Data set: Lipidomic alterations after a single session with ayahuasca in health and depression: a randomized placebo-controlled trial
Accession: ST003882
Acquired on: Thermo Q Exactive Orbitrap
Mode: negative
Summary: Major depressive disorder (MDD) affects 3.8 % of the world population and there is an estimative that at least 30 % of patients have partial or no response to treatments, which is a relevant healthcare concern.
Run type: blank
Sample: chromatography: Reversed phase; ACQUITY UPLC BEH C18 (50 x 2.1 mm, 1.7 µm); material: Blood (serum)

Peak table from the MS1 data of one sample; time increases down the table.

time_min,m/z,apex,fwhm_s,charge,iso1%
7.45,301.1292,9.0e4,20,-,-
7.45,276.9429,8.3e4,15,-,-
7.45,423.3841,8.1e4,8,-,-
7.45,215.1652,8.1e4,6,-,-
7.45,280.2363,6.8e4,17,-,-
7.45,219.9991,6.5e4,4,-,-
7.45,457.9982,6.4e4,6,-,-
7.46,140.9724,1.7e5,28,-,-
7.46,216.9178,1.4e5,56,-,-
7.46,147.9701,1.1e5,38,-,-
7.46,253.1443,7.0e4,11,-,-
7.46,122.0248,6.4e4,4,-,-
7.47,465.3350,1.1e5,6,-,-
7.47,396.9828,1.0e5,46,-,-
7.47,299.1499,9.3e4,13,-,-
7.47,202.9968,8.7e4,4,-,-
7.48,227.1290,1.1e5,15,-,-
7.48,304.9639,8.5e4,9,-,-
7.48,306.0264,6.2e4,8,-,-
7.49,113.0608,1.1e5,30,-,-
7.49,424.8565,9.8e4,26,-,-
7.49,591.2793,8.7e4,4,-,-
7.49,391.3057,8.6e4,12,-,-
7.49,139.0231,7.9e4,32,-,-
7.49,389.1818,7.5e4,12,-,-
7.49,144.0278,7.4e4,20,-,-
7.49,687.5718,7.2e4,7,-,-
7.51,217.0137,2.8e5,9,-,-
7.51,125.9000,1.5e5,21,-,-
7.51,175.0975,9.0e4,22,-,-
7.51,257.1030,8.2e4,12,-,-
7.51,522.2387,8.0e4,5,-,-
7.51,371.1705,7.7e4,7,-,-
7.52,217.0902,1.0e5,25,-,-
7.52,246.9942,9.7e4,22,-,-
7.52,332.8837,8.8e4,32,-,-
7.52,343.1760,8.6e4,42,-,-
7.52,169.0170,7.3e4,23,-,-
7.53,202.0291,2.6e5,9,-,-
7.53,197.1184,7.6e4,4,-,-
7.54,347.8780,9.3e4,15,-,-
7.54,282.2522,7.7e4,23,-,-
7.54,361.1869,6.7e4,7,-,-
7.55,336.8936,1.1e5,20,-,-
7.55,401.2180,1.0e5,27,-,-
7.55,142.0121,9.1e4,17,-,-
7.55,391.3158,6.8e4,12,-,-
7.57,408.8698,9.2e4,17,-,-
7.57,406.9362,8.1e4,15,-,-
7.57,345.1553,7.8e4,4,-,-
7.58,141.0628,1.3e5,4,-,-
7.58,172.1061,7.3e4,12,-,-
7.59,286.9508,1.1e5,62,-,-
7.59,434.9321,1.0e5,24,-,-
7.60,217.0139,2.7e5,7,-,-
7.60,412.8737,1.0e5,8,-,-
7.60,387.2025,1.0e5,29,-,-
7.60,111.0200,9.6e4,20,-,-
7.60,249.1496,9.2e4,7,-,-
7.60,213.0156,8.4e4,15,-,-
7.60,435.8607,8.1e4,18,-,-
7.60,126.9872,6.8e4,8,-,-
7.62,213.1135,9.2e4,8,-,-
7.63,171.0200,9.9e4,13,-,-
7.64,141.0115,3.2e5,28,-,-
7.64,146.9599,1.8e5,15,-,-
7.64,282.9711,1.1e5,86,-,-
7.65,131.0614,7.9e4,8,-,-
7.65,508.8128,7.4e4,17,-,-
7.66,165.0408,1.0e5,20,-,-
7.68,358.9513,8.5e4,6,-,-
7.68,187.0611,7.0e4,6,-,-
7.69,217.0176,1.2e5,17,-,-
7.70,146.9598,1.7e5,22,-,-
7.70,168.0302,1.1e5,26,-,-
7.70,225.1133,8.8e4,18,-,-
7.70,165.0556,7.7e4,17,-,-
7.70,261.1343,7.3e4,8,-,-
7.71,141.0114,3.0e5,18,-,-
7.71,188.9718,1.0e5,33,-,-
7.71,132.9234,9.9e4,4,-,-
7.71,334.9928,8.3e4,4,-,-
7.71,122.0248,7.2e4,15,-,-
7.71,142.0232,7.0e4,7,-,-
7.74,271.1188,1.0e5,34,-,-
7.74,137.0357,7.2e4,6,-,-
7.74,253.1445,6.5e4,7,-,-
7.75,146.9610,1.4e5,9,-,-
7.75,259.1188,1.0e5,54,-,-
7.75,157.9941,1.0e5,7,-,-
7.75,156.9810,9.1e4,18,-,-
7.75,314.8733,8.1e4,12,-,-
7.75,153.0386,7.0e4,4,-,-
7.76,141.0243,1.6e5,54,-,-
7.76,316.9249,8.1e4,15,-,-
7.76,229.1443,8.1e4,7,-,-
7.76,251.1482,7.0e4,17,-,-
7.76,345.1920,6.9e4,5,-,-
7.79,375.1661,1.2e5,19,-,-
7.79,305.1606,9.5e4,12,-,-
7.79,371.1705,7.8e4,12,-,-
7.79,287.1139,7.8e4,4,-,-
7.79,445.2652,7.1e4,7,-,-
7.79,117.0194,6.2e4,8,-,-
7.80,318.0366,1.1e5,10,-,-
7.80,376.8915,8.6e4,4,-,-
7.80,330.9019,6.3e4,6,-,-
7.81,129.0194,1.5e5,15,-,-
7.81,396.1461,8.6e4,20,-,-
7.81,221.9995,8.6e4,13,-,-
7.81,315.1810,6.8e4,13,-,-
7.82,157.0505,1.5e5,27,-,-
7.82,116.0798,1.1e5,32,-,-
7.82,255.1238,1.0e5,59,-,-
7.82,497.3152,9.9e4,6,-,-
7.82,230.0280,9.4e4,15,-,-
7.82,269.0133,7.7e4,4,-,-
7.82,229.1079,7.3e4,18,-,-
7.82,415.2333,6.7e4,5,-,-
7.82,408.8689,6.4e4,8,-,-
7.83,390.9139,1.2e5,12,-,-
7.83,224.9932,8.7e4,3,-,-
7.83,147.0139,7.5e4,32,-,-
7.83,261.1342,7.4e4,4,-,-
7.85,245.1031,9.4e4,15,-,-
7.85,549.2579,9.2e4,3,-,-
7.85,285.1343,7.0e4,4,-,-
7.86,347.8781,9.3e4,8,-,-
7.86,465.0418,8.8e4,6,-,-
7.87,410.1625,9.1e4,26,-,-
7.87,490.8723,8.5e4,16,-,-
7.88,336.8937,1.1e5,5,-,-
7.88,218.9633,1.0e5,19,-,-
7.90,356.9771,1.0e5,22,-,-
7.90,163.0400,1.0e5,42,-,-
7.90,234.9286,9.4e4,27,-,-
7.90,139.0764,7.2e4,8,-,-
7.91,276.9430,1.1e5,19,-,-
7.91,241.1807,1.0e5,16,-,-
7.91,259.1551,9.5e4,8,-,-
7.91,329.1606,9.4e4,22,-,-
7.92,217.0138,2.3e5,12,-,-
7.92,178.0954,9.8e4,33,-,-
7.92,141.0260,9.1e4,12,-,-
7.92,435.8606,8.5e4,8,-,-
7.92,413.2200,7.2e4,6,-,-
7.93,352.9488,1.3e5,12,-,-
7.93,213.0768,7.6e4,10,-,-
7.93,172.1061,6.6e4,5,-,-
7.94,202.0293,2.3e5,12,-,-
7.94,141.0609,1.7e5,17,-,-
7.94,116.9209,1.1e5,12,-,-
7.94,298.2467,1.1e5,32,-,-
7.96,141.0110,2.8e5,2,-,-
7.96,131.0350,8.3e4,34,-,-
7.97,567.2243,3.3e5,32,-,-
7.97,141.0244,1.6e5,4,-,-
7.97,393.1707,1.4e5,10,-,-
7.97,304.9641,1.2e5,26,-,-
7.97,303.1449,1.2e5,27,-,-
7.97,817.5790,1.1e5,3,-,-
7.97,213.1133,9.9e4,4,-,-
7.97,136.8631,9.3e4,21,-,-
7.97,419.2285,8.3e4,9,-,-
7.97,224.9929,7.7e4,6,-,-
7.98,141.0110,3.3e5,10,-,-
7.98,380.0328,3.0e5,58,-,-
7.98,345.1554,1.4e5,23,-,-
7.98,216.0043,1.2e5,22,-,-
7.98,415.2332,9.5e4,4,-,-
7.98,396.8758,9.4e4,6,-,-
7.98,201.0304,9.1e4,9,-,-
7.98,487.2088,8.7e4,5,-,-
7.98,377.0034,8.3e4,6,-,-
7.99,239.1288,1.4e5,24,-,-
7.99,229.1442,1.3e5,17,-,-
7.99,454.2910,1.3e5,9,-,-
7.99,239.0959,1.2e5,44,-,-
7.99,359.2079,1.2e5,9,-,-
7.99,241.1445,1.2e5,20,-,-
7.99,243.1601,1.2e5,33,-,-
7.99,283.1915,1.1e5,28,-,-
7.99,572.8046,1.0e5,51,-,-
7.99,343.1758,9.9e4,19,-,-
7.99,331.1765,9.8e4,31,-,-
7.99,371.2074,9.7e4,13,-,-
8.00,434.9323,1.1e5,7,-,-
8.00,118.0411,1.0e5,7,-,-
8.00,305.1605,8.8e4,7,-,-
8.00,641.2615,8.5e4,6,-,-
8.01,301.0775,1.1e5,17,-,-
8.01,257.1394,1.0e5,49,-,-
8.01,599.2148,9.5e4,15,-,-
8.01,169.0169,9.2e4,17,-,-
8.01,197.0820,9.1e4,5,-,-
8.01,463.2932,8.4e4,6,-,-
8.01,243.1965,8.3e4,7,-,-
8.03,624.2358,2.4e5,37,-,-
8.03,141.0921,1.3e5,41,-,-
8.03,301.1653,1.0e5,6,-,-
